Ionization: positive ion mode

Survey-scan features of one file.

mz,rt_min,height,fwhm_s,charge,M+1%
940.509,3.13,2.3e4,2,1,50
489.737,3.13,1.8e4,3,2,54
556.326,3.13,1.7e4,3,3,93
326.826,3.13,1.6e4,3,3,50
680.357,3.13,1.2e4,3,1,35
506.268,3.13,1.2e4,3,2,60
506.518,3.13,1.2e4,3,2,32
962.484,3.13,6.3e3,2,-,-
501.288,3.13,5.4e3,2,3,88
984.472,3.13,4.7e3,2,1,52
655.888,3.13,8.1e3,2,2,81
422.552,3.13,7.6e3,3,3,67
912.500,3.14,3.7e3,3,-,-
535.809,3.14,3.6e3,3,-,-
273.166,3.14,1.4e4,4,1,11
692.865,3.14,3.8e3,3,2,88
724.347,3.15,6.9e3,3,-,-
444.262,3.15,6.0e3,3,2,50
701.078,3.15,4.8e3,3,3,120
713.420,3.15,4.2e3,4,-,-
612.323,3.15,4.1e3,3,2,68
526.310,3.15,4.0e3,3,-,-
229.142,3.15,8.7e3,6,-,-
559.344,3.15,8.0e3,2,-,-
260.185,3.16,9.2e3,2,-,-
562.306,3.16,8.1e3,3,-,-
562.507,3.16,6.8e3,3,-,-
520.772,3.16,6.5e3,4,-,-
217.107,3.16,5.4e3,3,-,-
562.105,3.16,4.8e3,3,-,-
572.833,3.16,2.0e4,2,2,63
239.088,3.16,1.1e4,3,-,-
840.443,3.16,8.8e3,2,1,56
521.019,3.16,6.7e3,3,2,31
439.701,3.16,6.1e3,3,2,40
702.630,3.16,5.6e3,3,2,64
702.374,3.16,4.9e3,3,2,104
537.315,3.16,4.8e3,3,2,58
394.871,3.16,4.3e3,3,3,81
358.711,3.16,3.8e3,2,-,-
549.321,3.16,3.6e3,3,2,53
734.705,3.17,4.5e3,3,3,124
694.024,3.17,4.2e3,3,3,128
551.279,3.17,4.1e3,3,-,-
591.804,3.17,3.7e3,2,-,-
535.622,3.17,7.6e3,3,3,86
565.626,3.17,6.9e3,2,3,52
204.105,3.17,4.9e3,3,-,-
734.699,3.17,3.9e3,3,3,141
744.361,3.17,3.8e3,3,-,-
394.195,3.17,3.7e3,3,-,-
541.279,3.18,8.0e3,2,3,77
535.616,3.18,6.4e3,3,3,103
551.532,3.18,6.3e3,2,-,-
598.293,3.18,4.2e3,1,2,66
327.716,3.18,4.2e3,2,2,52
443.258,3.18,3.6e3,3,2,57
282.907,3.18,3.5e3,5,-,-
464.284,3.19,1.3e4,3,2,50
239.969,3.19,8.5e3,4,-,-
229.139,3.19,8.3e3,3,-,-
551.782,3.19,5.4e3,3,-,-
420.768,3.19,3.5e3,2,2,54
521.805,3.19,2.4e4,2,2,60
477.304,3.19,1.4e4,2,2,52
532.797,3.19,5.3e3,2,-,-
863.412,3.19,4.7e3,3,-,-
863.805,3.19,4.7e3,3,-,-
533.309,3.19,3.6e3,2,-,-
506.296,3.20,8.3e3,3,1,36
863.607,3.20,5.0e3,3,-,-
672.848,3.20,4.0e3,3,2,116
566.247,3.21,4.8e3,3,-,-
606.672,3.21,3.6e3,3,3,93
534.310,3.21,3.6e3,3,-,-
458.207,3.21,7.6e3,3,2,52
503.534,3.21,6.6e3,2,2,75
670.653,3.21,5.3e3,2,3,90
672.682,3.21,4.3e3,2,3,74
534.554,3.21,3.9e3,3,-,-
657.665,3.21,3.6e3,2,-,-
534.297,3.21,3.6e3,2,2,74
430.242,3.22,2.3e4,2,1,21
503.785,3.22,7.7e3,3,2,31
579.312,3.22,5.1e3,2,2,63
503.242,3.22,4.2e3,3,-,-
581.643,3.22,3.5e3,2,-,-
376.222,3.23,4.7e3,3,-,-
619.344,3.23,4.3e3,2,1,49
272.933,3.23,8.0e3,18,-,-
672.438,3.23,6.9e3,2,-,-
257.975,3.23,6.5e3,6,-,-
553.674,3.23,5.0e3,2,-,-
165.045,3.23,4.3e3,8,-,-
646.575,3.24,1.2e4,3,2,40
689.902,3.24,8.7e3,3,2,83
646.323,3.24,8.3e3,3,2,104
431.707,3.24,5.1e3,2,-,-
861.431,3.24,4.4e3,3,3,132
843.206,3.24,3.8e3,3,-,-
650.656,3.24,3.6e3,2,3,112
561.300,3.24,3.6e3,3,-,-
843.414,3.25,3.8e3,3,-,-
545.305,3.25,4.4e3,3,2,71
545.554,3.25,4.3e3,2,-,-
610.335,3.25,3.9e3,1,-,-
492.796,3.25,3.8e3,2,2,75
565.577,3.25,3.6e3,2,-,-
644.326,3.26,5.6e3,2,2,61
450.039,3.26,5.5e3,3,-,-
339.048,3.26,4.2e3,3,-,-
663.305,3.26,3.9e3,3,2,77
580.306,3.26,3.7e3,3,-,-
610.602,3.26,3.6e3,2,-,-
641.322,3.26,2.0e4,2,1,31
427.883,3.26,1.5e4,2,3,65
259.203,3.26,1.0e4,3,-,-
625.650,3.26,6.8e3,3,3,120
652.311,3.26,6.5e3,3,2,65
673.858,3.26,6.4e3,3,2,84
563.805,3.26,6.1e3,3,2,88
257.979,3.26,5.8e3,3,-,-
660.296,3.26,5.4e3,2,-,-
679.359,3.26,5.1e3,2,3,82
633.336,3.27,2.4e4,3,2,59
682.343,3.27,3.8e3,3,2,86
786.376,3.27,6.4e3,3,2,89
903.953,3.27,4.2e3,2,2,89
673.358,3.27,4.1e3,3,-,-
603.310,3.28,3.8e3,2,-,-
660.787,3.28,3.9e3,3,2,72
239.969,3.29,8.2e3,5,-,-
203.063,3.29,7.4e3,4,-,-
671.369,3.29,4.7e3,3,3,106
642.310,3.30,8.0e3,2,2,47
440.859,3.30,5.2e3,3,3,70
165.048,3.30,4.4e3,5,-,-
717.901,3.30,4.0e3,2,1,55
631.345,3.30,4.0e3,3,-,-
406.654,3.30,1.5e4,3,2,42
718.403,3.30,8.4e3,3,-,-
677.324,3.30,7.9e3,3,2,70
718.155,3.30,7.5e3,2,-,-
315.079,3.30,5.5e3,3,-,-
717.376,3.30,5.1e3,3,-,-
425.628,3.30,4.8e3,2,-,-
471.944,3.31,7.6e3,3,-,-
550.627,3.31,7.0e3,3,3,98
643.258,3.31,3.7e3,2,-,-
649.324,3.31,7.6e3,3,3,89
774.347,3.31,5.4e3,3,-,-
741.705,3.31,3.7e3,2,3,115
811.451,3.32,1.0e4,3,1,40
557.318,3.32,9.7e3,2,2,37
425.205,3.32,6.4e3,3,-,-
656.582,3.32,4.4e3,3,2,51
602.853,3.32,4.4e3,2,-,-
692.006,3.32,4.4e3,3,3,115
712.371,3.32,3.7e3,5,-,-
567.275,3.32,3.6e3,3,-,-
575.989,3.32,7.2e3,3,3,102
666.853,3.32,6.6e3,3,2,66
556.980,3.32,4.9e3,3,-,-
736.385,3.32,4.9e3,3,2,76
719.388,3.32,4.4e3,3,2,64
369.145,3.32,4.0e3,2,-,-
656.834,3.32,3.6e3,3,-,-
185.116,3.33,7.9e3,2,-,-
743.394,3.33,4.6e3,3,3,93
548.267,3.33,3.8e3,2,-,-
912.943,3.33,3.6e3,3,2,98
651.211,3.33,1.5e4,2,-,-
591.644,3.33,1.4e4,2,3,101
472.276,3.33,8.2e3,4,2,43
608.971,3.33,8.1e3,2,3,98
886.960,3.33,5.4e3,2,2,99
651.361,3.33,5.4e3,3,-,-
503.255,3.33,5.3e3,3,2,62
484.280,3.33,5.2e3,3,2,51
987.725,3.33,4.4e3,3,2,67
987.475,3.33,4.4e3,3,2,92
664.673,3.33,4.0e3,3,-,-
943.956,3.33,3.9e3,3,-,-
703.572,3.33,3.8e3,9,-,-
846.268,3.34,2.3e4,4,-,-
651.057,3.34,2.1e4,2,-,-
939.849,3.34,2.0e4,5,-,-
940.184,3.34,1.4e4,5,-,-
939.626,3.34,1.1e4,2,-,-
627.315,3.34,7.2e3,3,-,-
849.860,3.34,6.1e3,2,-,-
967.552,3.34,4.0e3,2,-,-
604.482,3.34,3.7e3,2,-,-
628.310,3.34,3.7e3,2,-,-
651.132,3.34,1.7e4,5,-,-
939.736,3.34,1.6e4,5,3,117
846.367,3.34,1.5e4,4,-,-
705.560,3.34,1.1e4,3,-,-
651.289,3.34,7.3e3,4,-,-
474.745,3.34,6.3e3,3,2,56
